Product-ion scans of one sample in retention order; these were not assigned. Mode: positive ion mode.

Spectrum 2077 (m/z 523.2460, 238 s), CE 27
104.1064|16.09; 105.1098|3.63; 184.0722|100.00; 185.0755|23.66; 505.3449|6.23
523.2423|7.62

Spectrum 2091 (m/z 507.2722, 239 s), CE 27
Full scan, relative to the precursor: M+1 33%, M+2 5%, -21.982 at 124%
359.1805|2.00; 507.2683|100.00

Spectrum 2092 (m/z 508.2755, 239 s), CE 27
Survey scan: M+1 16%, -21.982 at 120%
359.1804|0.73; 360.1836|0.98; 508.2715|100.00

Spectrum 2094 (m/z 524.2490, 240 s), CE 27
104.1064|18.55; 105.1097|5.85; 167.9786|4.20; 184.0721|100.00; 185.0756|37.38
186.0764|26.27; 339.2870|12.81; 463.2164|12.15; 506.3474|6.98; 524.2436|12.41

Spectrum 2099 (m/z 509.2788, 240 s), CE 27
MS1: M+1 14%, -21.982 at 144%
184.0717|0.74; 361.1856|0.96; 453.2118|0.76; 509.2747|100.00

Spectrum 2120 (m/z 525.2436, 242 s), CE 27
86.0958|4.09; 104.1066|22.20; 104.1102|4.77; 105.1095|7.66; 167.9786|12.54
180.9788|3.16; 184.0720|100.00; 185.0757|45.73; 186.0764|54.54; 187.0799|13.16
339.2871|4.35; 340.2900|27.95; 464.2196|22.78; 465.3290|3.06; 482.2298|4.03
507.3512|9.85; 525.2388|82.67

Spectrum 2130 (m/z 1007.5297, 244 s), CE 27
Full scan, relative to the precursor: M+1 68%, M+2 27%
104.1062|6.30; 184.0718|16.03; 301.9647|3.25; 407.3967|3.16; 407.4355|3.77
522.3512|3.49; 523.2417|100.00

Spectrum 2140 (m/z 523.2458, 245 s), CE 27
104.1063|15.94; 105.1096|3.72; 184.0720|100.00; 185.0754|23.56; 505.3445|5.95
523.2418|13.96

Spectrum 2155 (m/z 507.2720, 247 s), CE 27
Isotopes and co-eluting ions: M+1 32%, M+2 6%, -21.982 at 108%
359.1800|2.07; 507.2678|100.00

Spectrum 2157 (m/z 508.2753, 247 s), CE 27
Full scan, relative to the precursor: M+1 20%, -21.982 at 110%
359.1806|0.73; 360.1831|1.33; 508.2711|100.00

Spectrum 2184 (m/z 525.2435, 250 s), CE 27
104.1064|24.07; 105.1095|8.49; 112.9552|3.34; 167.9783|10.79; 184.0720|100.00
185.0755|41.26; 186.0762|53.61; 187.0797|9.99; 205.2361|3.78; 248.9500|3.30
260.9485|4.80; 340.2900|38.18; 360.7530|4.07; 463.4024|3.96; 464.2194|23.46
507.3519|4.41; 525.2368|82.96

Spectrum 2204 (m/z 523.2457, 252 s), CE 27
104.1064|15.61; 105.1097|3.34; 184.0720|100.00; 185.0754|23.57; 505.3447|6.45
523.2418|13.68

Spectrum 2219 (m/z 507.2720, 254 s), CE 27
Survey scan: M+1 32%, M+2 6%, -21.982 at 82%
359.1800|2.21; 507.2678|100.00

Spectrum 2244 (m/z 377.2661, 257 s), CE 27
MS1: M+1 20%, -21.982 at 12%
89.0591|1.27; 104.0238|1.24; 104.1072|1.07; 377.2633|100.00

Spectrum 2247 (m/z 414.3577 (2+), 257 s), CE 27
83.2362|1.16; 85.0279|23.80; 90.6056|1.04; 98.0890|1.21; 102.4577|1.16
130.5832|1.12; 133.4996|1.26; 144.1006|2.13; 149.9502|1.18; 173.5010|5.25
185.4112|1.14; 220.9326|2.48; 253.2506|2.50; 255.6236|1.21; 298.5146|1.21
355.2815|9.67; 385.7490|1.38; 414.3547|100.00; 817.8240|1.22

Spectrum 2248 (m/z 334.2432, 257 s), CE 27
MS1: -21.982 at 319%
84.9152|7.37; 85.1006|9.46; 103.0745|9.55; 175.2110|8.01; 265.7908|8.77
334.2408|100.00

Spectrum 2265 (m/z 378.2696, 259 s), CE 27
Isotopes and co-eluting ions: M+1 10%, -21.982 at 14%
102.8522|2.74; 148.8346|5.75; 148.8442|8.98; 148.8543|3.27; 148.8653|2.92
152.9650|3.52; 159.8004|3.09; 177.8248|2.89; 210.2598|2.84; 264.7126|2.80
303.0112|3.23; 378.2668|100.00

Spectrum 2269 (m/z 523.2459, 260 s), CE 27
104.1064|16.63; 105.1097|3.87; 184.0720|100.00; 185.0755|24.00; 505.3446|6.34

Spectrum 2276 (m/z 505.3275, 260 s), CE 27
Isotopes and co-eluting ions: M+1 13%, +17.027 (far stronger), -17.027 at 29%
133.1001|3.43; 319.1066|3.76; 320.1102|4.25; 375.1691|36.74; 376.1725|100.00
431.2309|13.73; 432.2348|66.11; 488.2969|23.08

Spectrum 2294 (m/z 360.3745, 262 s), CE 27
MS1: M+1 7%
88.0749|0.51; 106.0857|0.84; 342.3614|2.38; 360.3716|100.00

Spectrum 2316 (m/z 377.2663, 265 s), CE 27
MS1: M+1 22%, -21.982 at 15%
89.0591|2.56; 133.0851|2.28; 165.0891|0.93; 195.1213|1.67; 255.8627|0.87
377.2632|100.00

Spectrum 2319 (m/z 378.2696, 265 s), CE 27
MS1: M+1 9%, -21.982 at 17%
191.2291|3.66; 343.7531|3.78; 378.2670|100.00

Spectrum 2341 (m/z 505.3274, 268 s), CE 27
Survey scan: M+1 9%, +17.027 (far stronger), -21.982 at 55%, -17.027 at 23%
133.1000|3.24; 319.1068|4.36; 320.1093|6.23; 375.1692|42.77; 376.1724|100.00
431.2306|12.94; 432.2346|80.52; 488.2973|28.30

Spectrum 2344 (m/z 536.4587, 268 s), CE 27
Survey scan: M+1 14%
104.1063|3.89; 184.0720|61.72; 219.1727|3.85; 220.1761|4.50; 221.1791|2.19
247.2401|3.12; 256.2616|12.74; 257.2650|17.68; 258.2680|7.26; 265.2506|6.32
339.2864|6.84; 536.4543|100.00

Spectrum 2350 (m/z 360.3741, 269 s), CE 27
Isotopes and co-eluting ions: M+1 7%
106.0856|0.73; 342.3615|2.57; 360.3715|100.00

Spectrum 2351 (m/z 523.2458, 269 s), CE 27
104.1063|21.22; 105.1097|4.20; 184.0720|100.00; 185.0755|23.49; 505.3447|6.85
523.2414|5.31

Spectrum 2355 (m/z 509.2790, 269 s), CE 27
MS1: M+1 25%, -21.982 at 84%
184.0721|0.70; 360.1837|0.63; 361.1861|0.98; 453.2133|1.31; 509.2748|100.00

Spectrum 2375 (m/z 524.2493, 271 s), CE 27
104.1063|10.87; 184.0719|100.00; 185.0755|12.85; 186.0764|8.19; 339.2868|12.94
463.2161|7.46; 506.3506|4.09

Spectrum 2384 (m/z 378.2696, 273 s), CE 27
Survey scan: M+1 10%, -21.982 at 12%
89.0590|5.87; 110.8542|3.13; 116.0698|4.03; 255.2299|56.74; 378.2668|100.00

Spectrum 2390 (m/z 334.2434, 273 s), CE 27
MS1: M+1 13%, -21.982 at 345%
85.1006|7.53; 91.0769|4.93; 106.9169|5.67; 107.0849|5.35; 146.0142|6.68
215.2263|6.26; 277.7966|5.29; 334.2410|100.00

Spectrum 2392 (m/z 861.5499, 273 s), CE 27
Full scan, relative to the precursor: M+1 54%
184.0716|6.03; 377.2626|3.37; 507.2678|100.00

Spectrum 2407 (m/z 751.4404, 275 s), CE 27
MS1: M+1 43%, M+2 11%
108.1185|1.00; 194.9725|1.03; 230.9214|1.14; 328.8315|1.83; 383.0405|1.16
395.6921|1.22; 432.8816|1.06; 693.7980|1.16; 751.4335|100.00

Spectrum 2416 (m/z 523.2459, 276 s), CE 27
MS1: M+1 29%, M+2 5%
104.1063|24.95; 105.1096|4.79; 184.0719|100.00; 185.0755|22.91; 505.3445|8.41
523.2416|11.31

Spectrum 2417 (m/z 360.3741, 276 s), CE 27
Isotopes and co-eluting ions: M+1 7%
88.0749|0.76; 106.0853|0.78; 342.3611|2.13; 360.3715|100.00

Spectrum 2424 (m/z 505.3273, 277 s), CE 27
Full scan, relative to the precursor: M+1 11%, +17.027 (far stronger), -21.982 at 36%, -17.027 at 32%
319.1068|4.59; 320.1102|5.99; 375.1692|34.55; 376.1723|100.00; 431.2310|11.37
432.2348|59.86; 488.2964|29.86

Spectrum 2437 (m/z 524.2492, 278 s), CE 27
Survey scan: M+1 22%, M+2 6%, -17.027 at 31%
104.1063|6.75; 184.0720|100.00; 185.0756|8.69; 186.0762|6.35; 339.2870|9.14
463.2162|4.32; 524.2437|3.56

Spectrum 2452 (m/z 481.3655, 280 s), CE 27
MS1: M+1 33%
81.0692|1.26; 97.0189|1.03; 194.2236|1.20; 199.9293|1.08; 203.1714|1.21
339.2878|2.54; 340.2903|31.10; 355.2211|2.74; 421.3048|1.68; 481.3617|100.00

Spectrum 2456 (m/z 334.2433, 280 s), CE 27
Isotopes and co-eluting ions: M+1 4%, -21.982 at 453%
81.8951|6.45; 85.1006|11.70; 89.0591|7.37; 202.0613|6.45; 246.2661|6.46
334.2409|100.00

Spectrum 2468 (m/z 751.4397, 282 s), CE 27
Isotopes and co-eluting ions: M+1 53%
172.8757|1.90; 204.8547|1.81; 256.9694|2.22; 265.1981|2.28; 408.4695|2.38
408.4989|2.41; 609.8057|2.09; 751.4339|100.00

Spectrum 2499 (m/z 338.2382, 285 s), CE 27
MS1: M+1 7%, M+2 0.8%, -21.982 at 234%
75.8943|0.51; 81.0692|1.52; 83.0850|0.94; 95.0847|1.62; 97.1004|1.52
100.0748|0.65; 109.1004|1.02; 111.1160|0.68; 121.1002|0.78; 125.1058|0.60
133.1000|0.62; 135.1157|0.79; 149.0950|0.73; 149.1313|0.87; 150.0982|0.68
236.7535|0.54; 266.9695|0.53; 303.3011|0.94; 320.3292|0.55; 321.3109|0.82
328.6730|0.61; 338.2357|100.00

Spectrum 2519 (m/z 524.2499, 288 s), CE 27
184.0722|100.00

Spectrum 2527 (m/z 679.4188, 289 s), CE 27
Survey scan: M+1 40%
679.2764|0.60; 679.3045|0.67; 679.4133|100.00; 679.5502|0.75

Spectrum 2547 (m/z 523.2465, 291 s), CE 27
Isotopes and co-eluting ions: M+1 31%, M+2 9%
104.1063|14.78; 105.1095|3.51; 184.0720|100.00; 185.0756|25.00; 505.3460|5.15
523.2426|16.76

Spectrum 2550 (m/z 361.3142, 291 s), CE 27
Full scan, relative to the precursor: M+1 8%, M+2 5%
106.8952|50.39; 137.0712|43.46; 246.9357|44.61; 255.2294|100.00; 309.0208|46.39
353.6705|51.17

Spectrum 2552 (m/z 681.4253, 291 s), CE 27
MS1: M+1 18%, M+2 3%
184.0718|0.86; 241.9702|0.52; 282.2951|0.52; 405.8733|0.57; 405.9099|0.53
495.2613|1.69; 496.2650|2.74; 510.5356|0.55; 551.3246|1.27; 552.3273|3.94
608.3883|3.73; 664.4521|1.40; 681.4195|100.00

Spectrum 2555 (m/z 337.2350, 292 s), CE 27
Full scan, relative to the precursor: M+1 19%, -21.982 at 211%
149.0951|0.55; 337.2324|100.00

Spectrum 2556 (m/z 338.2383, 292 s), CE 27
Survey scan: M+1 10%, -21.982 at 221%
81.0691|1.11; 83.0849|1.20; 85.1005|0.68; 93.0692|0.79; 95.0847|2.08
96.1321|0.57; 97.1006|0.94; 109.1002|0.64; 111.0797|0.70; 114.0906|0.78
121.1002|0.80; 122.1600|0.70; 135.1158|0.89; 149.1314|0.82; 163.1467|0.78
194.0874|0.62; 233.9464|0.60; 287.7647|0.57; 321.3139|0.77; 338.2357|100.00

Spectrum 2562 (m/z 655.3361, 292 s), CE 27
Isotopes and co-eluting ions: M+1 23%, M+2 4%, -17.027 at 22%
259.1672|8.20; 525.1765|6.67; 526.1799|20.26; 581.2385|16.96; 582.2421|100.00
638.3043|61.82

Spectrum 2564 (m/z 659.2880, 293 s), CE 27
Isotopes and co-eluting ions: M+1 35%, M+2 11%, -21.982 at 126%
89.0590|1.22; 133.0847|1.05; 177.1108|0.66; 659.2827|100.00

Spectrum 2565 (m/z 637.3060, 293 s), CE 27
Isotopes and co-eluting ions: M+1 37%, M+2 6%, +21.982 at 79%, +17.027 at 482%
337.0210|7.31; 393.0834|10.98; 469.1139|7.70; 525.1763|51.32; 581.2386|100.00
637.3006|15.32

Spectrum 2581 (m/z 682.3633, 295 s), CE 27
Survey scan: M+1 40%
146.9807|5.61; 184.0722|3.96; 341.3043|4.62; 410.2058|3.15; 487.2747|17.47
525.1768|19.47; 546.3471|12.94; 553.3317|4.41; 581.2385|100.00; 581.2908|4.43
609.3951|4.69; 637.3007|67.02; 665.4529|3.34

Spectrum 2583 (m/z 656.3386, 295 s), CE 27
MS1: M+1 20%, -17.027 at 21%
259.1679|4.02; 260.1707|3.32; 526.1807|8.50; 527.1823|18.35; 582.2424|25.93
583.2447|100.00; 639.3070|67.33

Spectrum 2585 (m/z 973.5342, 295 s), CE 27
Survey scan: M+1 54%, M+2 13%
337.2323|100.00; 659.2830|18.98

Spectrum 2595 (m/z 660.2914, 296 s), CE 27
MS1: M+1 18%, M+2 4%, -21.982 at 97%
173.4957|1.28; 173.5051|1.02; 660.2858|100.00

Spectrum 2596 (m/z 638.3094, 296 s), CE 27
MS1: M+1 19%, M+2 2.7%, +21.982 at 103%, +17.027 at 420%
337.0209|5.44; 393.0828|6.55; 394.0860|6.14; 469.1154|3.48; 470.1167|6.19
525.1763|13.83; 526.1797|41.09; 581.2388|13.51; 582.2419|100.00; 638.3040|16.77

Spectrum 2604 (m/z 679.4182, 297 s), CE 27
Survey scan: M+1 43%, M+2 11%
679.2766|0.71; 679.3036|0.53; 679.4133|100.00; 679.5508|0.73

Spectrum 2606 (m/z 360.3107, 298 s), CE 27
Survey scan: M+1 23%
96.9714|41.14; 101.8706|36.25; 133.1482|41.25; 149.9916|46.43; 152.9959|46.76
230.9777|45.99; 311.3209|51.10; 342.3612|100.00

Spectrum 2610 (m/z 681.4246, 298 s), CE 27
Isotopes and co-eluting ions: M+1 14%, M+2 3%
495.2648|0.81; 496.2659|1.68; 551.3257|0.84; 552.3281|2.85; 608.3900|2.33
664.4518|0.92; 681.4196|100.00

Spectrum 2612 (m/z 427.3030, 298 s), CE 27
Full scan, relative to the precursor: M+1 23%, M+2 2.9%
324.3237|2.74; 427.2997|100.00

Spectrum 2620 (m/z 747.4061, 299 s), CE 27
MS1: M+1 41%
679.4132|100.00

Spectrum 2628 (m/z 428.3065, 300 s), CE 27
85.0280|100.00; 144.1010|4.04; 267.2664|5.31; 369.2973|20.41; 428.3036|87.73

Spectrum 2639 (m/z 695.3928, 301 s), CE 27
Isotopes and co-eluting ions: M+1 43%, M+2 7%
80.0497|0.58; 97.8766|0.59; 102.9390|0.63; 120.8914|0.58; 131.9339|0.61
133.0627|0.56; 137.0321|0.63; 163.9123|0.65; 179.0758|0.61; 184.0712|0.62
195.8238|0.64; 233.2580|0.69; 311.9813|0.62; 357.7639|0.71; 417.3958|0.68
576.2341|0.73; 695.3868|100.00

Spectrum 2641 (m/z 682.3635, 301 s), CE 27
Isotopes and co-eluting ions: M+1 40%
88.9095|5.06; 107.1300|4.98; 115.8958|4.78; 146.9807|10.76; 177.0630|5.16
184.0721|29.47; 214.0832|5.20; 272.0732|4.97; 319.8864|6.56; 378.0359|4.96
405.8276|5.34; 431.7383|4.80; 437.1777|5.27; 487.2755|28.94; 497.2696|6.91
525.1765|19.24; 546.3495|25.39; 553.3294|10.15; 581.2383|100.00; 609.3912|9.84
637.3006|57.16; 665.4557|5.46

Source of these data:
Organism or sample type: Helicoverpa armigera
Mass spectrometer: Thermo Fusion Tribrid Orbitrap
Run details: method: positive mode; material: whole larvae; medium: artificial diet; time: late response (48 h); treatment: artificial diet with rCanPI-7 protease inhibitor; sample source: Late
Dataset: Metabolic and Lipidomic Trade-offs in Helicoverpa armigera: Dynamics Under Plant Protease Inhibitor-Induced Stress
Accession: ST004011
